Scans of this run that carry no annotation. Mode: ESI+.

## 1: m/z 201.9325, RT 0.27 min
> 76.0367	0.07
> 83.0188	0.04
> 101.0069	0.09
> 118.9419	0.04
> 140.9118	0.07
> 140.9922	0.05
> 142.9939	0.04
> 159.0265	0.05
> 161.0295	0.12
> 201.9335	1.00

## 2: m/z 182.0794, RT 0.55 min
> 97.9679	0.17
> 98.9753	0.24
> 119.0473	0.18
> 123.0421	0.33
> 136.0751	1.00
> 141.9598	0.47
> 147.0453	0.17
> 159.9669	0.38
> 165.0549	0.73
> 182.0805	0.30

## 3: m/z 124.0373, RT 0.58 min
> 112.0291	0.06
> 124.0388	1.00

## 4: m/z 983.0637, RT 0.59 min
> 224.1062	0.07
> 250.9071	0.15
> 444.6947	0.09
> 675.9371	0.07
> 677.9820	0.08
> 820.7234	0.07
> 922.0134	1.00
> 922.9095	0.07
> 923.0236	0.25
> 923.9847	0.09

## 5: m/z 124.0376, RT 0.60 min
> 80.0492	0.04
> 86.0007	0.05
> 96.0474	0.05
> 101.0059	0.05
> 112.0127	0.08
> 121.0119	0.06
> 124.0382	1.00

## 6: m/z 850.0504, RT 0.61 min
> 136.0578	0.05
> 247.0132	0.08
> 471.9524	0.07
> 543.9515	0.11
> 583.9706	0.06
> 675.9794	0.14
> 757.2216	0.06
> 807.9972	1.00
> 808.9973	0.15
> 850.0469	0.45

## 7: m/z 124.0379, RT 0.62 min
> 78.0309	0.04
> 83.0552	0.05
> 96.0426	0.03
> 100.0310	0.06
> 106.0720	0.06
> 121.0329	0.07
> 121.0979	0.05
> 124.0370	1.00

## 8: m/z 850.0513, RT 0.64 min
> 256.8781	0.06
> 319.9386	0.05
> 509.9602	0.06
> 583.9738	0.07
> 675.9817	0.12
> 738.5703	0.06
> 789.9918	0.05
> 808.0008	1.00
> 809.0046	0.13
> 850.0468	0.25

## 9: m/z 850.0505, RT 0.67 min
> 256.9684	0.06
> 317.9388	0.07
> 460.9689	0.06
> 473.8756	0.07
> 614.3107	0.07
> 635.9709	0.08
> 675.9937	0.13
> 808.0007	1.00
> 808.9908	0.26
> 850.0428	0.29

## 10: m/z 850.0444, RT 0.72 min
> 339.9422	0.06
> 387.9693	0.05
> 411.9571	0.05
> 563.9573	0.07
> 583.9888	0.09
> 669.3943	0.05
> 675.9846	0.14
> 808.0009	1.00
> 809.0053	0.17
> 850.0419	0.35

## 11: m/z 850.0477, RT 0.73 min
> 135.0040	0.07
> 187.9742	0.06
> 501.0527	0.06
> 655.9805	0.08
> 675.9880	0.12
> 807.8839	0.06
> 808.0047	1.00
> 808.9540	0.08
> 809.0064	0.20
> 850.0398	0.49

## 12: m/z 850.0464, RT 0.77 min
> 431.9548	0.14
> 483.3859	0.14
> 543.9630	0.11
> 563.9721	0.10
> 675.9708	0.10
> 695.9860	0.13
> 808.0005	1.00
> 809.0016	0.27
> 809.9971	0.11
> 850.0394	0.41

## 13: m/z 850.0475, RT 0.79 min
> 348.9767	0.08
> 414.8403	0.07
> 543.9617	0.08
> 639.4625	0.08
> 675.9941	0.11
> 680.0722	0.08
> 807.9479	0.11
> 807.9985	1.00
> 809.0010	0.18
> 850.0490	0.58

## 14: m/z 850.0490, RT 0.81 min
> 264.9436	0.08
> 563.9843	0.08
> 574.6955	0.07
> 579.8906	0.08
> 623.4744	0.08
> 675.9844	0.08
> 758.2818	0.08
> 807.9995	1.00
> 808.9988	0.38
> 850.0469	0.29

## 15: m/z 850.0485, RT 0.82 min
> 245.9406	0.06
> 431.9651	0.08
> 505.9148	0.06
> 543.9581	0.11
> 676.9821	0.07
> 677.8610	0.07
> 708.9843	0.09
> 807.9991	1.00
> 809.0168	0.10
> 850.0466	0.39

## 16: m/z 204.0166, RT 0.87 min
> 98.9731	1.00
> 144.9770	0.27
> 145.0068	0.25
> 158.0136	0.24
> 158.9742	0.53
> 162.9902	0.28
> 163.0201	0.32
> 176.9876	0.53
> 177.0061	0.69
> 195.0145	0.27

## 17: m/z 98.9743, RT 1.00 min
> 77.9568	0.04
> 98.9743	1.00

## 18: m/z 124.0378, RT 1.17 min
> 80.0487	0.13
> 83.0193	0.07
> 119.0186	0.06
> 124.0380	1.00

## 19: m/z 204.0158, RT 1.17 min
> 98.9736	1.00
> 102.9685	0.16
> 156.9761	0.22
> 158.9772	0.26
> 158.9981	0.39
> 162.9891	0.20
> 163.0184	0.26
> 176.9845	0.50
> 177.0065	0.35
> 195.0163	0.48

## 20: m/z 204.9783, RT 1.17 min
> 98.9750	1.00
> 102.9663	0.14
> 116.9852	0.28
> 125.9862	0.11
> 132.9578	0.18
> 158.9718	0.36
> 158.9975	0.30
> 176.9951	0.21
> 195.0190	0.20
> 204.9819	0.15

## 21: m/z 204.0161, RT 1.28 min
> 98.9752	1.00
> 102.9645	0.15
> 116.9849	0.63
> 143.0248	0.19
> 158.9917	0.41
> 176.9868	0.14
> 177.0079	0.30
> 179.0412	0.23
> 181.0441	0.17
> 183.0330	0.17

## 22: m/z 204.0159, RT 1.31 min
> 98.9733	1.00
> 116.9862	0.34
> 149.9619	0.22
> 158.9779	0.41
> 158.9925	0.35
> 162.9873	0.25
> 163.0184	0.17
> 177.0050	0.85
> 181.0276	0.21
> 195.0165	0.54

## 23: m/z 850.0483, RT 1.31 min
> 125.0326	0.09
> 245.9290	0.09
> 287.9962	0.07
> 368.7996	0.07
> 583.9718	0.09
> 675.9782	0.21
> 695.9656	0.08
> 803.2733	0.08
> 808.0002	1.00
> 809.0059	0.11

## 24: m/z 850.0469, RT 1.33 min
> 236.9613	0.10
> 451.9612	0.08
> 543.9587	0.05
> 644.8762	0.06
> 675.9930	0.21
> 736.8109	0.05
> 807.9993	1.00
> 809.0105	0.06
> 810.0140	0.07
> 850.0464	0.20

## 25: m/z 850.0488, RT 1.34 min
> 245.9409	0.09
> 249.9328	0.08
> 319.9396	0.08
> 543.9550	0.09
> 672.8173	0.09
> 675.9768	0.08
> 807.9189	0.09
> 808.0073	1.00
> 809.0138	0.20
> 850.0433	0.67

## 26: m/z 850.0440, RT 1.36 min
> 233.9081	0.06
> 320.9154	0.10
> 359.9445	0.09
> 543.9562	0.08
> 563.9551	0.08
> 655.9695	0.08
> 676.9815	0.08
> 808.0003	1.00
> 808.9965	0.25
> 850.0477	0.36

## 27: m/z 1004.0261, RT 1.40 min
> 619.7636	0.08
> 622.8088	0.06
> 648.7915	0.08
> 662.8148	0.06
> 717.7473	0.06
> 853.2367	0.06
> 863.9077	0.11
> 922.3777	0.07
> 943.9955	1.00
> 945.0168	0.23

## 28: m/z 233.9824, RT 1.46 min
> 132.9575	0.32
> 142.9561	0.40
> 150.9703	0.42
> 174.9505	0.20
> 174.9684	0.29
> 189.0008	0.13
> 191.9099	0.15
> 191.9731	0.29
> 192.9776	1.00
> 206.9901	0.14

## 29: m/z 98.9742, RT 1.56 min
> 81.9599	0.02
> 98.9741	1.00

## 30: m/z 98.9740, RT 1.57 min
> 97.9679	0.02
> 98.9486	0.02
> 98.9739	1.00

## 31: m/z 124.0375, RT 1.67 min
> 89.0573	0.04
> 113.0127	0.04
> 124.0388	1.00

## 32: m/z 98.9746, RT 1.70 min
> 88.9518	0.02
> 98.9743	1.00

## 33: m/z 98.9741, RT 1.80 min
> 98.9737	1.00

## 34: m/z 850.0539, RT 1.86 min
> 83.0203	0.07
> 563.9427	0.06
> 629.7817	0.06
> 655.9782	0.07
> 675.9882	0.10
> 676.9874	0.07
> 697.8353	0.07
> 808.0080	1.00
> 809.0065	0.21
> 850.0448	0.33

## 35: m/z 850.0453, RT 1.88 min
> 80.9475	0.06
> 277.1056	0.06
> 359.9402	0.11
> 447.9734	0.06
> 496.3381	0.09
> 514.8354	0.05
> 675.9577	0.08
> 807.9930	1.00
> 808.9980	0.18
> 850.0363	0.13

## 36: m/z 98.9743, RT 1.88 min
> 74.9732	0.01
> 98.9739	1.00

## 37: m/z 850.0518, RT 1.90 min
> 153.9844	0.08
> 281.0475	0.06
> 298.9078	0.07
> 441.9888	0.07
> 451.9489	0.08
> 543.9512	0.07
> 675.9824	0.17
> 807.9990	1.00
> 809.0129	0.09
> 850.0424	0.16

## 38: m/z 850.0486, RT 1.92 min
> 173.0483	0.08
> 242.9380	0.07
> 429.9459	0.07
> 543.9636	0.08
> 655.9639	0.10
> 675.9797	0.43
> 711.9402	0.08
> 807.9983	1.00
> 808.9860	0.15
> 850.0461	0.57

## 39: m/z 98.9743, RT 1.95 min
> 98.9737	1.00

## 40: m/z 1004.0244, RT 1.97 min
> 86.0321	0.08
> 606.7386	0.08
> 668.7905	0.09
> 716.7234	0.09
> 749.8324	0.15
> 833.1473	0.08
> 841.3348	0.08
> 848.7131	0.08
> 943.9855	1.00
> 944.9885	0.20

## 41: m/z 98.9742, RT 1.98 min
> 98.6567	0.02
> 98.7476	0.02
> 98.9744	1.00
> 99.0547	0.04

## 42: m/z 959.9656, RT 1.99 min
> 229.9253	0.10
> 292.9474	0.11
> 485.8524	0.09
> 487.1989	0.10
> 593.7468	0.11
> 731.0710	0.10
> 789.9864	0.13
> 811.6638	0.08
> 957.9968	0.19
> 959.9767	1.00

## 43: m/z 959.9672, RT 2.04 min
> 440.9507	0.06
> 447.9406	0.05
> 501.5202	0.06
> 733.8568	0.07
> 769.6824	0.05
> 858.4308	0.07
> 922.0220	0.06
> 940.9685	0.05
> 957.9748	0.08
> 959.9699	1.00

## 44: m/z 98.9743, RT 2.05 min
> 97.9678	0.04
> 98.9378	0.02
> 98.9745	1.00
> 99.0441	0.03

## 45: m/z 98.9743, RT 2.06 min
> 97.9890	0.02
> 98.9743	1.00

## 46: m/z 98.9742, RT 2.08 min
> 97.9900	0.03
> 98.0579	0.02
> 98.9742	1.00

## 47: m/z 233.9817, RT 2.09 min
> 132.9573	1.00
> 150.9694	0.20
> 173.9661	0.12
> 174.9700	0.45
> 187.9792	0.11
> 191.9690	0.26
> 192.9790	0.31
> 207.0471	0.19
> 210.9903	0.12
> 216.9349	0.12

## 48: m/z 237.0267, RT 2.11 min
> 98.9762	0.30
> 134.9993	0.15
> 152.1144	0.14
> 158.9625	0.11
> 158.9946	0.62
> 177.0059	1.00
> 192.9805	0.12
> 194.9872	0.13
> 195.0175	0.25
> 196.9872	0.10

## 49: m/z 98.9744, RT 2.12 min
> 97.9863	0.02
> 98.0584	0.03
> 98.9749	1.00
> 99.0831	0.05

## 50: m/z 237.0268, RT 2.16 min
> 98.9775	0.60
> 158.9955	1.00
> 175.9833	0.13
> 176.9326	0.15
> 177.0052	0.42
> 195.0174	0.44
> 197.0033	0.17
> 208.0266	0.19
> 211.9871	0.17
> 237.0273	0.37

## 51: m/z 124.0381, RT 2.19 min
> 84.9582	0.13
> 120.9759	0.05
> 122.0276	0.07
> 124.0381	1.00

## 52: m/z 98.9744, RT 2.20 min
> 97.9665	0.03
> 98.9514	0.03
> 98.9740	1.00

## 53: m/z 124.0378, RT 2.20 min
> 80.0491	0.05
> 83.0276	0.05
> 104.0309	0.06
> 124.0376	1.00

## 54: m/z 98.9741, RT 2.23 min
> 98.0703	0.02
> 98.4687	0.03
> 98.9747	1.00

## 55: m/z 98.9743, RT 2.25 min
> 98.0673	0.02
> 98.9740	1.00
> 99.2834	0.02
> 99.3158	0.01

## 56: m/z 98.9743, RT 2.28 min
> 97.9912	0.02
> 98.9744	1.00

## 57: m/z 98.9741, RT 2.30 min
> 98.9740	1.00

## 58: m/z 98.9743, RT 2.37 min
> 79.9826	0.02
> 98.9744	1.00

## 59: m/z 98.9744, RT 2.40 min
> 98.9447	0.01
> 98.9741	1.00

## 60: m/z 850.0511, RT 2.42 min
> 210.9167	0.06
> 266.9295	0.07
> 352.9374	0.07
> 503.9638	0.08
> 531.8735	0.06
> 592.0171	0.08
> 675.9824	0.21
> 807.9998	1.00
> 809.0013	0.32
> 850.0468	0.52

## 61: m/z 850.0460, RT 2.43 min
> 140.0652	0.05
> 143.0541	0.05
> 324.9196	0.05
> 340.9161	0.06
> 675.9570	0.07
> 676.0058	0.05
> 807.6382	0.05
> 807.8742	0.06
> 807.9977	1.00
> 809.0034	0.17

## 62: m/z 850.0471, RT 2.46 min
> 245.9338	0.14
> 319.9319	0.10
> 414.7933	0.10
> 563.9565	0.10
> 675.9817	0.19
> 694.9901	0.09
> 807.8781	0.10
> 808.0046	1.00
> 809.0032	0.23
> 850.0485	0.35

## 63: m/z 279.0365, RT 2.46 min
> 94.0742	0.10
> 98.9751	1.00
> 116.9838	0.23
> 149.0212	0.15
> 158.9926	0.74
> 165.0497	0.10
> 177.0071	0.53
> 189.0049	0.13
> 195.0142	0.13
> 237.0082	0.11

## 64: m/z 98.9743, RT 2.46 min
> 86.3995	0.02
> 98.9736	1.00

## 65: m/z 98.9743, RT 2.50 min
> 98.9421	0.03
> 98.9740	1.00
> 99.2090	0.02

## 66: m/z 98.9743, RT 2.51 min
> 98.9741	1.00

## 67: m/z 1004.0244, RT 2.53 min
> 83.0189	0.15
> 84.0787	0.15
> 694.7936	0.06
> 833.6637	0.07
> 861.3282	0.07
> 911.9727	0.07
> 922.0171	0.13
> 943.9899	1.00
> 944.9753	0.41
> 959.0387	0.07

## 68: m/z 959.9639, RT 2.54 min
> 540.7006	0.08
> 568.6949	0.05
> 719.3237	0.05
> 766.2978	0.06
> 814.4841	0.07
> 825.8470	0.07
> 829.9544	0.05
> 912.3555	0.05
> 957.9854	0.16
> 959.9683	1.00

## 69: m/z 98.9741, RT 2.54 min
> 98.5982	0.02
> 98.9740	1.00
> 99.2500	0.03

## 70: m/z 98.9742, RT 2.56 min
> 97.9709	0.01
> 98.9743	1.00

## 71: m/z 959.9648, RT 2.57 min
> 145.0270	0.05
> 220.9655	0.06
> 538.7784	0.06
> 677.8989	0.07
> 677.9342	0.08
> 745.3507	0.06
> 921.9940	0.12
> 957.9570	0.06
> 957.9995	0.12
> 959.9684	1.00

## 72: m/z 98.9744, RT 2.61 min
> 98.9739	1.00
> 99.0468	0.04

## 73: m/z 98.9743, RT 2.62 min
> 97.9871	0.03
> 98.9745	1.00

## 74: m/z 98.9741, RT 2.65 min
> 76.9786	0.03
> 98.9742	1.00

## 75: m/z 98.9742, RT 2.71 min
> 98.0316	0.01
> 98.9741	1.00

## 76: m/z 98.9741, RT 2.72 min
> 98.9747	1.00

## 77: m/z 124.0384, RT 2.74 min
> 80.0475	0.10
> 114.9474	0.03
> 124.0383	1.00

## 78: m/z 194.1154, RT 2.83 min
> 92.9492	0.09
> 132.9534	0.08
> 134.9995	0.14
> 135.0427	0.14
> 136.0433	0.10
> 153.9762	0.10
> 162.0313	0.10
> 177.0092	0.10
> 184.0080	0.13
> 194.1147	1.00

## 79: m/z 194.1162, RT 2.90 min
> 120.0835	0.06
> 134.9209	0.06
> 135.0443	0.25
> 136.0841	0.04
> 148.9759	0.07
> 153.9785	0.14
> 171.9879	0.12
> 177.0098	0.12
> 182.0729	0.06
> 194.1150	1.00

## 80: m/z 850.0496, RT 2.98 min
> 348.9724	0.07
> 451.9531	0.07
> 477.9202	0.07
> 552.0161	0.08
> 695.9492	0.09
> 746.8938	0.07
> 807.9985	1.00
> 808.9146	0.08
> 809.0043	0.24
> 850.0417	0.26

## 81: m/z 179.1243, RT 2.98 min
> 91.0533	0.15
> 98.9734	0.17
> 112.0629	0.16
> 119.0491	0.83
> 144.0804	0.13
> 155.9753	0.14
> 161.0651	0.20
> 168.0521	0.16
> 168.0671	0.17
> 179.1257	1.00

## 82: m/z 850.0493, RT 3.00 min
> 319.9316	0.08
> 332.7514	0.11
> 655.9793	0.16
> 675.9832	0.12
> 703.2959	0.10
> 805.9972	0.08
> 807.7939	0.08
> 807.9960	1.00
> 808.9811	0.15
> 850.0493	0.57

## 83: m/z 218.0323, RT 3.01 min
> 98.9709	0.39
> 134.9986	0.11
> 139.9975	0.20
> 158.9952	0.54
> 159.0177	0.29
> 173.9833	0.12
> 177.0042	1.00
> 178.0163	0.13
> 195.0168	0.34
> 198.7764	0.11

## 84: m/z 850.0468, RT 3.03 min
> 129.0523	0.10
> 562.7141	0.07
> 583.9703	0.10
> 664.4186	0.08
> 675.9750	0.07
> 676.7283	0.07
> 693.9758	0.10
> 808.0019	1.00
> 808.9963	0.11
> 850.0550	0.47

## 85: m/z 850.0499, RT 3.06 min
> 215.9692	0.06
> 266.9252	0.08
> 391.9929	0.07
> 642.8437	0.06
> 675.9812	0.24
> 703.8428	0.08
> 808.0040	1.00
> 808.9951	0.22
> 809.9997	0.09
> 850.0479	0.32

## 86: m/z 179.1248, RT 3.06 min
> 91.0522	0.11
> 92.0557	0.11
> 98.9813	0.16
> 100.9754	0.10
> 119.0498	0.62
> 121.0647	0.10
> 133.0180	0.11
> 140.0018	0.11
> 167.0480	0.17
> 179.1251	1.00

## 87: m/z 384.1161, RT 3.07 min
> 101.0013	0.13
> 135.0936	0.11
> 136.0564	0.12
> 152.0499	0.13
> 162.0805	0.28
> 188.0553	0.17
> 192.0536	0.15
> 252.0673	1.00
> 268.0468	0.19
> 312.0834	0.15

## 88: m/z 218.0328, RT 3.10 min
> 98.9730	1.00
> 116.9844	0.10
> 155.9941	0.09
> 157.9728	0.11
> 158.9976	0.28
> 173.0342	0.15
> 176.9749	0.09
> 177.0030	0.40
> 193.9777	0.15
> 195.0155	0.37

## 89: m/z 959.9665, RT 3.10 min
> 306.0765	0.08
> 424.4770	0.08
> 498.5015	0.12
> 714.6320	0.09
> 727.4626	0.10
> 740.6604	0.09
> 922.0093	0.14
> 940.9249	0.10
> 957.9889	0.17
> 959.9601	1.00

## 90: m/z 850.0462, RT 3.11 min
> 227.9273	0.10
> 543.9705	0.10
> 563.9634	0.08
> 655.9745	0.11
> 657.9782	0.09
> 675.9770	0.22
> 797.6219	0.08
> 808.0012	1.00
> 808.9966	0.21
> 850.0468	0.31

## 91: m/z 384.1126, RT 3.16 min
> 136.0614	0.21
> 162.0786	0.20
> 188.0536	0.26
> 206.0628	0.10
> 234.0638	0.13
> 252.0724	1.00
> 253.0735	0.32
> 319.0357	0.07
> 320.1769	0.32
> 346.1763	0.08

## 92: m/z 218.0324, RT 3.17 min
> 98.9743	1.00
> 140.9596	0.23
> 154.9935	0.22
> 158.9950	0.83
> 173.0622	0.26
> 173.9830	0.34
> 175.9720	0.23
> 177.0071	0.94
> 193.9788	0.24
> 195.0193	0.37

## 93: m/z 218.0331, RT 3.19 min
> 98.9737	1.00
> 116.9847	0.28
> 156.9740	0.12
> 158.9980	0.17
> 177.0052	0.45
> 178.9803	0.12
> 194.9487	0.14
> 195.0162	0.41
> 200.0213	0.12
> 200.0871	0.12

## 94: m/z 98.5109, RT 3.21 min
> 81.9961	0.20
> 87.0046	1.00
> 96.0070	0.41

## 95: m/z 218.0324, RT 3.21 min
> 98.9758	1.00
> 132.9561	0.16
> 135.9221	0.14
> 142.9509	0.16
> 158.9891	0.35
> 159.0038	0.26
> 173.9743	0.14
> 175.9653	0.22
> 177.0113	0.68
> 195.0171	0.36

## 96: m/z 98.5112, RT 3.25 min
> 77.9954	0.55
> 81.9992	0.47
> 87.0046	1.00
> 88.0045	0.39
> 96.0094	0.56

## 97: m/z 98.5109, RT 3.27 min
> 77.9983	0.68
> 80.9805	0.40
> 86.0258	0.54
> 87.0037	1.00
> 96.0083	0.52

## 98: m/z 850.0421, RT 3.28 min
> 299.9243	0.13
> 515.7052	0.09
> 543.9624	0.07
> 631.7904	0.11
> 664.6003	0.09
> 675.9869	0.11
> 698.9633	0.07
> 807.9980	1.00
> 809.0101	0.11
> 816.1926	0.08

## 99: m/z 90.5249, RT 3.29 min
> 77.9983	0.48
> 79.0206	0.07
> 86.9768	0.05
> 87.0038	1.00
> 88.0216	0.11

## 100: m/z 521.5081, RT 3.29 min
> 297.9255	0.13
> 319.1751	0.13
> 326.9687	0.15
> 339.9871	0.12
> 344.9923	0.11
> 362.0177	0.11
> 395.9817	0.12
> 407.4801	0.16
> 498.4922	1.00
> 507.4974	0.24

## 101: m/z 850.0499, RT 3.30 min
> 245.9383	0.14
> 478.0602	0.11
> 629.7622	0.11
> 701.8403	0.11
> 731.9276	0.10
> 766.7206	0.10
> 793.4249	0.11
> 807.9982	1.00
> 808.9998	0.11
> 850.0436	0.54

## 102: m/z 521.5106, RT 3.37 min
> 321.9074	0.16
> 391.9052	0.15
> 412.0934	0.15
> 489.5179	0.16
> 498.4890	1.00
> 498.6596	0.15
> 499.0191	0.17
> 499.4920	0.15
> 507.4972	0.60
> 519.0085	0.20

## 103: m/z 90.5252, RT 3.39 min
> 77.9981	0.15
> 79.0163	0.28
> 82.9954	0.07
> 87.0025	1.00
> 88.0041	0.24

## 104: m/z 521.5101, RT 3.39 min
> 306.9512	0.08
> 321.9343	0.09
> 367.9440	0.08
> 443.0255	0.11
> 453.9483	0.10
> 498.4933	1.00
> 498.9991	0.25
> 507.4928	0.46
> 507.9897	0.10
> 508.4984	0.08

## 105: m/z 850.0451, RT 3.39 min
> 175.9857	0.10
> 209.0661	0.13
> 318.9900	0.12
> 551.0469	0.09
> 555.3097	0.11
> 655.9766	0.27
> 733.7563	0.09
> 808.0016	1.00
> 808.9940	0.31
> 850.0483	0.77

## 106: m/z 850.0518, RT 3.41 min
> 319.9301	0.12
> 451.9535	0.15
> 655.9788	0.13
> 675.9608	0.17
> 676.9883	0.16
> 807.8583	0.13
> 808.0193	1.00
> 809.0018	0.20
> 847.3953	0.13
> 850.0476	0.43

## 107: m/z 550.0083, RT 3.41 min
> 115.9587	0.29
> 133.9737	0.15
> 247.9275	0.18
> 471.0007	0.31
> 526.9870	1.00
> 527.4907	0.37
> 527.9914	0.19
> 528.4827	0.22
> 531.4594	0.15
> 531.4960	0.25

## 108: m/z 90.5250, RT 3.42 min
> 77.9966	0.15
> 79.0161	0.18
> 83.0002	0.08
> 87.0027	1.00
> 88.0207	0.06

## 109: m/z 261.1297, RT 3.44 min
> 98.9751	0.21
> 116.9842	0.09
> 118.9906	0.07
> 158.9920	0.12
> 177.0028	0.63
> 195.0170	0.25
> 200.9835	0.11
> 237.0368	0.09
> 242.9921	0.15
> 261.1297	1.00

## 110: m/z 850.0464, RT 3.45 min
> 407.8786	0.07
> 409.9508	0.11
> 480.9115	0.08
> 675.9778	0.14
> 787.8174	0.09
> 807.9962	1.00
> 808.5460	0.07
> 808.9628	0.07
> 809.0093	0.12
> 850.0508	0.28

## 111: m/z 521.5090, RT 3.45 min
> 356.9588	0.10
> 395.4823	0.14
> 433.9491	0.19
> 443.4240	0.10
> 448.0855	0.10
> 489.4552	0.11
> 498.4875	1.00
> 498.9940	0.12
> 507.4960	0.28
> 508.0075	0.13

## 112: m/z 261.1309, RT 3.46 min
> 98.9738	0.36
> 116.9820	0.27
> 140.0007	0.16
> 158.9971	0.16
> 177.0065	0.56
> 180.9705	0.13
> 195.0167	0.33
> 200.0267	0.27
> 203.0322	0.13
> 261.1301	1.00

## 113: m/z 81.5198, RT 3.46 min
> 79.0175	1.00
> 79.1945	0.04

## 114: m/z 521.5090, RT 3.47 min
> 202.9489	0.09
> 318.1182	0.09
> 367.8913	0.09
> 395.4683	0.12
> 498.4922	1.00
> 498.9960	0.26
> 501.0229	0.11
> 507.4990	0.32
> 507.9997	0.10
> 510.0038	0.15

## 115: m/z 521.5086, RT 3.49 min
> 379.8427	0.14
> 395.4819	0.16
> 489.4779	0.22
> 498.4955	1.00
> 498.9675	0.23
> 498.9943	0.20
> 499.5007	0.15
> 500.0151	0.11
> 507.4972	0.76
> 510.0096	0.18

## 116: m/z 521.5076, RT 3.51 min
> 143.1202	0.08
> 229.9195	0.09
> 489.4909	0.09
> 490.0107	0.10
> 498.4919	1.00
> 498.7258	0.09
> 498.9978	0.10
> 507.4982	0.49
> 507.9987	0.08
> 510.0085	0.10

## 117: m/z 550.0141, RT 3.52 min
> 102.0535	0.14
> 115.9573	0.39
> 297.9357	0.19
> 373.6961	0.16
> 440.4692	0.15
> 501.8009	0.16
> 526.9935	1.00
> 527.4979	0.22
> 527.9966	0.31
> 531.5016	0.43

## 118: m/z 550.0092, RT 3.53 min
> 115.9575	0.39
> 135.9760	0.19
> 377.9606	0.18
> 399.9142	0.17
> 526.9863	1.00
> 527.5078	0.27
> 527.9959	0.19
> 528.9886	0.31
> 531.5018	0.25
> 540.5131	0.18

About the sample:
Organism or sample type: Mus musculus
MS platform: Bruker impact HD (Q-TOF)
Study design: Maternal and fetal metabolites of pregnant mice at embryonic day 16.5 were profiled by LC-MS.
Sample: time: embryonic day 16.5
Study: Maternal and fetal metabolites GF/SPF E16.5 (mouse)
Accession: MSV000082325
